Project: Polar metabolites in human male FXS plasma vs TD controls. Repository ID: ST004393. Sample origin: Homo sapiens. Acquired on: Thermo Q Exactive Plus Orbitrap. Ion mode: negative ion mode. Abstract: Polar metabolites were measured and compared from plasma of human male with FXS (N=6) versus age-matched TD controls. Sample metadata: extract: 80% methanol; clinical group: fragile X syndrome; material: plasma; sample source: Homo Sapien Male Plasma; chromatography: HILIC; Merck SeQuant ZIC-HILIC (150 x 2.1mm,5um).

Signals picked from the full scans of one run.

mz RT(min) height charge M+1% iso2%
153.066 4.45 7.7e4 - - -
187.081 4.45 7.6e4 - - -
221.030 4.45 7.6e4 - - -
123.066 4.45 7.3e4 - - -
125.071 4.45 7.0e4 - - -
137.986 4.45 6.9e4 - - -
162.041 4.45 6.6e4 - - -
106.980 4.47 4.9e5 - - -
112.050 4.47 3.7e5 - - -
115.014 4.47 1.7e5 - - -
97.003 4.47 1.5e5 - - -
84.019 4.47 1.1e5 - - -
84.027 4.47 9.6e4 - - -
217.108 4.47 6.5e4 - - -
194.045 4.50 4.9e5 - - -
139.006 4.50 2.2e5 - - -
188.986 4.50 2.0e5 - - -
134.972 4.50 9.5e4 - - -
117.927 4.50 7.5e4 - - -
154.086 4.50 7.2e4 - - -
150.041 4.50 6.5e4 - - -
521.203 4.50 7.2e4 - - -
120.065 4.52 4.3e5 - - -
218.997 4.52 1.2e5 - - -
174.961 4.52 1.0e5 - - -
167.057 4.54 1.4e5 - - -
208.976 4.54 8.4e4 - - -
89.036 4.54 8.1e4 - - -
148.039 4.54 7.3e4 - - -
84.950 4.57 5.9e5 - - -
150.055 4.57 1.2e5 - - -
143.070 4.57 1.0e5 - - -
171.040 4.62 4.0e5 - - -
103.002 4.62 8.3e4 - - -
127.039 4.62 8.0e4 - - -
99.044 4.62 7.5e4 - - -
127.050 4.64 3.9e5 - - -
121.028 4.64 3.9e5 - - -
130.050 4.64 3.3e5 - - -
203.067 4.64 2.2e5 - - -
129.038 4.64 8.5e4 - - -
170.081 4.64 8.0e4 - - -
171.077 4.66 4.1e5 - - -
223.097 4.66 1.4e5 - - -
355.016 4.66 1.1e5 - - -
113.047 4.66 8.2e4 - - -
228.089 4.69 3.2e5 - - -
89.013 4.69 2.8e5 - - -
170.046 4.69 1.7e5 - - -
122.071 4.69 1.6e5 - - -
224.094 4.69 1.5e5 - - -
203.057 4.69 1.5e5 - - -
121.059 4.69 1.3e5 - - -
267.100 4.69 1.1e5 - - -
219.088 4.69 1.1e5 - - -
165.066 4.69 9.4e4 - - -
217.073 4.69 8.5e4 - - -
220.084 4.69 7.9e4 - - -
197.057 4.69 7.6e4 - - -
137.023 4.69 7.5e4 - - -
221.068 4.69 7.1e4 - - -
238.073 4.69 6.7e4 - - -
166.017 4.71 6.9e5 - - -
169.061 4.71 3.6e5 - - -
130.013 4.71 1.5e5 - - -
135.038 4.71 7.8e4 - - -
120.065 4.73 4.8e5 - - -
115.014 4.73 1.7e5 - - -
120.011 4.73 9.7e4 - - -
126.055 4.73 8.7e4 - - -
154.086 4.73 8.2e4 - - -
84.942 4.73 6.9e4 - - -
100.003 4.76 1.9e5 - - -
144.066 4.76 1.6e5 - - -
147.055 4.76 1.4e5 - - -
132.039 4.76 1.4e5 - - -
425.121 4.76 1.2e5 1 22 -
164.057 4.76 1.2e5 - - -
137.071 4.76 1.2e5 - - -
96.044 4.76 1.1e5 - - -
127.039 4.76 1.1e5 - - -
163.039 4.76 1.1e5 - - -
84.019 4.76 1.1e5 - - -
126.030 4.76 9.5e4 - - -
94.992 4.76 8.5e4 - - -
84.044 4.76 8.5e4 - - -
259.095 4.76 7.6e4 - - -
123.901 4.76 7.5e4 - - -
244.120 4.76 7.1e4 - - -
162.041 4.76 6.8e4 - - -
381.007 4.76 1.3e5 - - -
196.028 4.78 2.5e5 - - -
306.058 4.78 2.2e5 - - -
555.239 4.79 1.2e5 1 30 -
408.142 4.81 7.2e5 - - -
279.039 4.81 7.1e5 1 12 31
147.044 4.81 5.0e5 - - -
129.031 4.81 1.3e5 - - -
140.034 4.81 1.1e5 - - -
569.254 4.81 1.1e5 - - -
340.033 4.81 8.3e4 - - -
192.066 4.81 8.0e4 - - -
170.091 4.83 6.7e5 - - -
76.003 4.83 4.4e5 - - -
94.003 4.83 3.9e5 - - -
200.094 4.83 3.2e5 - - -
200.057 4.83 2.8e5 - - -
204.088 4.83 2.3e5 - - -
104.024 4.83 2.2e5 - - -
140.045 4.83 2.1e5 - - -
211.073 4.83 2.1e5 - - -
151.061 4.83 2.1e5 - - -
147.030 4.83 2.0e5 - - -
118.003 4.83 1.8e5 - - -
97.003 4.83 1.8e5 - - -
176.046 4.83 1.7e5 - - -
137.046 4.83 1.5e5 - - -
218.068 4.83 1.5e5 - - -
187.073 4.83 1.5e5 - - -
72.992 4.83 1.4e5 - - -
84.027 4.83 1.4e5 - - -
189.041 4.83 1.3e5 - - -
178.072 4.83 1.2e5 - - -
158.054 4.83 1.2e5 - - -
201.089 4.83 1.2e5 - - -
123.066 4.83 1.1e5 - - -
141.029 4.83 1.1e5 - - -
144.019 4.83 1.1e5 - - -
121.059 4.83 1.1e5 - - -
174.041 4.83 1.0e5 - - -
197.057 4.83 1.0e5 - - -
117.045 4.83 9.9e4 - - -
294.179 4.83 9.7e4 - - -
154.061 4.83 9.6e4 - - -
180.066 4.83 9.4e4 - - -
220.083 4.83 9.4e4 - - -
207.088 4.83 9.4e4 - - -
149.082 4.83 9.3e4 - - -
152.034 4.83 9.2e4 - - -
187.098 4.83 9.0e4 - - -
160.070 4.83 8.5e4 - - -
215.104 4.83 8.2e4 - - -
139.014 4.83 8.1e4 - - -
138.055 4.83 7.1e4 - - -
103.002 4.83 6.5e4 - - -
142.050 4.85 5.4e5 - - -
409.145 4.85 1.3e5 - - -
173.092 4.85 1.2e5 - - -
103.998 4.85 8.5e4 - - -
351.133 4.88 2.4e5 - - -
410.157 4.88 1.1e5 1 21 -
281.055 4.88 7.1e4 - - -
416.015 4.88 9.5e4 1 20 -
245.078 4.90 4.1e5 - - -
94.982 4.90 1.0e5 - - -
92.032 4.90 9.4e4 - - -
119.043 4.90 9.1e4 - - -
215.056 4.90 7.7e4 - - -
139.003 4.90 7.4e4 - - -
280.993 4.91 7.6e4 - - -
398.004 4.91 6.7e4 - - -
94.029 4.93 2.7e5 - - -
136.039 4.93 1.1e5 - - -
282.991 4.93 8.7e4 - - -
137.023 4.93 7.9e4 - - -
72.008 4.93 7.5e4 - - -
95.013 4.93 7.5e4 - - -
263.023 4.95 1.4e5 - - -
343.063 4.95 7.4e4 - - -
181.061 4.97 7.4e4 - - -
208.934 5.00 3.1e5 - - -
197.045 5.00 1.1e5 - - -
220.101 5.00 1.0e5 - - -
165.066 5.00 8.4e4 - - -
149.994 5.00 6.4e4 - - -
155.946 5.02 3.9e5 - - -
233.924 5.02 3.0e5 1 5 -
156.943 5.02 2.6e5 - - -
311.902 5.02 1.0e5 - - -
117.927 5.02 7.8e4 - - -
210.931 5.04 1.3e5 - - -
91.039 5.04 1.2e5 - - -
288.909 5.04 1.0e5 - - -
166.050 5.04 9.3e4 - - -
371.869 5.04 6.4e4 - - -
286.912 5.05 2.0e5 - - -
174.954 5.07 5.8e5 - - -
293.891 5.07 1.8e5 - - -
170.081 5.07 9.4e4 - - -
292.892 5.07 7.9e5 - - -
310.902 5.07 5.4e5 - - -
234.921 5.07 2.0e5 - - -
370.869 5.07 1.4e5 - - -
294.888 5.07 1.3e5 - - -
228.089 5.09 3.3e5 1 4 -
138.066 5.09 3.2e5 - - -
117.020 5.09 2.2e5 - - -
199.062 5.09 2.1e5 - - -
148.990 5.09 2.0e5 - - -
226.073 5.09 1.8e5 - - -
203.057 5.09 1.6e5 - - -
182.046 5.09 1.5e5 - - -
244.084 5.09 1.4e5 - - -
336.899 5.09 1.4e5 - - -
178.072 5.09 1.2e5 - - -
197.082 5.09 1.2e5 - - -
266.116 5.09 1.1e5 - - -
269.116 5.09 1.1e5 - - -
136.014 5.09 1.1e5 - - -
147.055 5.09 1.0e5 - - -
227.068 5.09 9.6e4 - - -
292.140 5.09 9.3e4 - - -
144.019 5.09 8.8e4 - - -
227.093 5.09 7.8e4 - - -
234.099 5.09 7.6e4 - - -
221.067 5.09 7.1e4 - - -
256.120 5.09 6.9e4 - - -
231.100 5.09 6.8e4 - - -
270.100 5.09 6.4e4 - - -
170.996 5.12 5.6e5 - - -
99.044 5.12 8.9e4 - - -
288.986 5.12 5.1e5 - - -
287.990 5.12 1.0e5 - - -
186.045 5.14 6.0e5 - - -
221.012 5.14 5.1e5 1 7 -
152.001 5.14 4.4e5 - - -
122.975 5.14 3.8e5 - - -
194.939 5.14 2.5e5 - - -
173.056 5.14 1.8e5 - - -
192.997 5.14 1.3e5 - - -
100.984 5.14 1.2e5 - - -
133.991 5.14 9.8e4 - - -
137.071 5.14 9.5e4 - - -
149.994 5.14 8.0e4 - - -
271.975 5.14 7.9e4 1 19 -
105.018 5.14 7.2e4 - - -
312.899 5.14 6.7e4 - - -
298.990 5.14 6.5e4 - - -
189.077 5.16 6.9e5 - - -
202.073 5.16 5.6e5 - - -
187.062 5.16 5.5e5 - - -
119.024 5.16 5.1e5 - - -
210.078 5.16 5.1e5 - - -
216.089 5.16 4.4e5 - - -
214.073 5.16 4.0e5 - - -
201.078 5.16 3.9e5 - - -
185.082 5.16 3.7e5 - - -
212.094 5.16 3.5e5 - - -
196.062 5.16 3.5e5 - - -
156.056 5.16 3.2e5 - - -
194.045 5.16 3.1e5 - - -
188.057 5.16 3.0e5 - - -
203.093 5.16 3.0e5 - - -
174.066 5.16 2.8e5 - - -
169.051 5.16 2.7e5 - - -
135.019 5.16 2.7e5 - - -
147.030 5.16 2.6e5 - - -
178.061 5.16 2.6e5 - - -
239.105 5.16 2.5e5 - - -
243.100 5.16 2.5e5 - - -
158.035 5.16 2.4e5 - - -
188.093 5.16 2.2e5 - - -
199.073 5.16 2.1e5 - - -
269.979 5.16 2.1e5 - - -
142.040 5.16 2.0e5 - - -
255.100 5.16 2.0e5 - - -
241.084 5.16 1.9e5 - - -
229.084 5.16 1.8e5 - - -
139.006 5.16 1.7e5 - - -
115.029 5.16 1.7e5 - - -
176.082 5.16 1.7e5 - - -
251.105 5.16 1.6e5 - - -
232.084 5.16 1.6e5 - - -
230.068 5.16 1.5e5 - - -
185.046 5.16 1.5e5 - - -
108.032 5.16 1.4e5 - - -
213.078 5.16 1.4e5 - - -
240.089 5.16 1.4e5 - - -
217.073 5.16 1.4e5 - - -
123.030 5.16 1.4e5 - - -
257.116 5.16 1.3e5 - - -
95.060 5.16 1.3e5 - - -
170.046 5.16 1.2e5 - - -
94.992 5.16 1.2e5 - - -
190.061 5.16 1.2e5 - - -
154.061 5.16 1.1e5 - - -
97.003 5.16 1.1e5 - - -
215.093 5.16 1.1e5 - - -
264.100 5.16 1.1e5 - - -
240.100 5.16 9.0e4 - - -
162.041 5.16 8.8e4 - - -
271.095 5.16 8.8e4 - - -
238.084 5.16 8.7e4 - - -
214.109 5.16 8.6e4 - - -
134.972 5.16 8.2e4 - - -
186.041 5.16 8.1e4 - - -
195.067 5.16 8.0e4 - - -
282.111 5.16 7.8e4 - - -
348.953 5.16 7.4e4 - - -
228.052 5.16 7.0e4 - - -
253.120 5.16 7.0e4 - - -
265.084 5.16 6.8e4 - - -
285.111 5.16 6.8e4 - - -
268.095 5.16 6.7e4 - - -
296.127 5.16 6.5e4 - - -
212.074 5.19 1.9e5 - - -
190.050 5.19 1.6e5 - - -
146.045 5.19 1.3e5 - - -
207.077 5.19 1.2e5 - - -
126.055 5.19 9.6e4 - - -
89.020 5.21 7.2e5 - - -
89.050 5.21 2.4e5 - - -
89.017 5.21 2.2e5 - - -
89.019 5.21 2.0e5 - - -
89.032 5.21 1.9e5 - - -
129.031 5.21 1.3e5 - - -
242.068 5.21 7.0e4 - - -
144.045 5.24 1.5e5 - - -
80.010 5.24 6.6e4 - - -
98.035 5.26 1.1e5 - - -
236.953 5.26 8.8e4 - - -
117.045 5.26 8.4e4 - - -
235.953 5.28 7.1e5 - - -
143.070 5.28 1.2e5 - - -
218.068 5.28 9.9e4 - - -
154.086 5.28 7.6e4 - - -
89.026 5.31 4.7e5 - - -
84.942 5.31 8.2e4 - - -
119.043 5.31 7.4e4 - - -
315.928 5.31 8.0e4 - - -
209.949 5.33 2.3e5 - - -
88.996 5.33 1.1e5 - - -
267.110 5.33 9.6e4 - - -
103.014 5.33 9.2e4 - - -
105.018 5.33 7.3e4 - - -
295.921 5.33 7.0e4 - - -
76.003 5.36 2.4e5 - - -
391.909 5.36 1.6e5 - - -
104.024 5.36 1.0e5 - - -
215.064 5.36 1.0e5 - - -
115.050 5.36 1.0e5 - - -
94.040 5.36 1.0e5 - - -
121.003 5.36 8.1e4 - - -
219.088 5.36 6.6e4 - - -
313.931 5.38 7.7e5 - - -
95.012 5.38 8.1e4 - - -
130.081 5.40 1.1e5 - - -
283.164 5.40 7.9e4 - - -
94.976 5.43 1.5e5 - - -
314.931 5.43 1.3e5 1 10 -
181.036 5.43 1.1e5 - - -
123.901 5.43 8.1e4 - - -
130.091 5.43 6.8e4 - - -
159.077 5.45 9.7e4 - - -
404.105 5.45 7.1e4 - - -
116.034 5.50 3.6e5 - - -
122.071 5.50 2.2e5 - - -
97.003 5.50 1.2e5 - - -
168.049 5.50 9.4e4 - - -
123.030 5.50 9.2e4 - - -
117.045 5.50 9.1e4 - - -
79.029 5.50 8.6e4 - - -
235.984 5.50 8.1e4 - - -
136.014 5.50 7.8e4 - - -
84.027 5.50 7.5e4 - - -
168.077 5.50 6.7e4 - - -
125.071 5.50 6.6e4 - - -
90.008 5.52 7.6e5 - - -
184.097 5.52 5.4e5 - - -
152.009 5.52 1.7e5 - - -
142.040 5.52 1.4e5 - - -
213.012 5.52 1.3e5 - - -
148.990 5.52 1.2e5 - - -
213.078 5.52 1.2e5 - - -
149.035 5.52 1.1e5 - - -
188.093 5.52 1.1e5 - - -
137.046 5.52 9.9e4 - - -
151.039 5.52 9.5e4 - - -
212.057 5.52 9.2e4 - - -
93.044 5.52 8.4e4 - - -
201.089 5.52 8.1e4 - - -
132.995 5.55 2.0e5 - - -
180.077 5.55 1.0e5 - - -
165.041 5.55 1.0e5 - - -
92.032 5.55 7.9e4 - - -
190.061 5.55 7.8e4 - - -
402.950 5.55 7.7e4 - - -
220.084 5.55 7.4e4 - - -
281.112 5.55 7.3e4 - - -
119.034 5.57 7.0e5 - - -
279.060 5.57 3.3e5 1 14 -
361.968 5.57 2.2e5 1 16 -
136.990 5.57 9.0e4 - - -
339.123 5.57 7.7e4 1 15 -
84.044 5.57 6.7e4 - - -
303.000 5.59 2.7e5 1 20 -
150.016 5.59 2.4e5 - - -
128.039 5.59 2.4e5 - - -
153.002 5.59 1.4e5 - - -
94.982 5.59 1.2e5 - - -
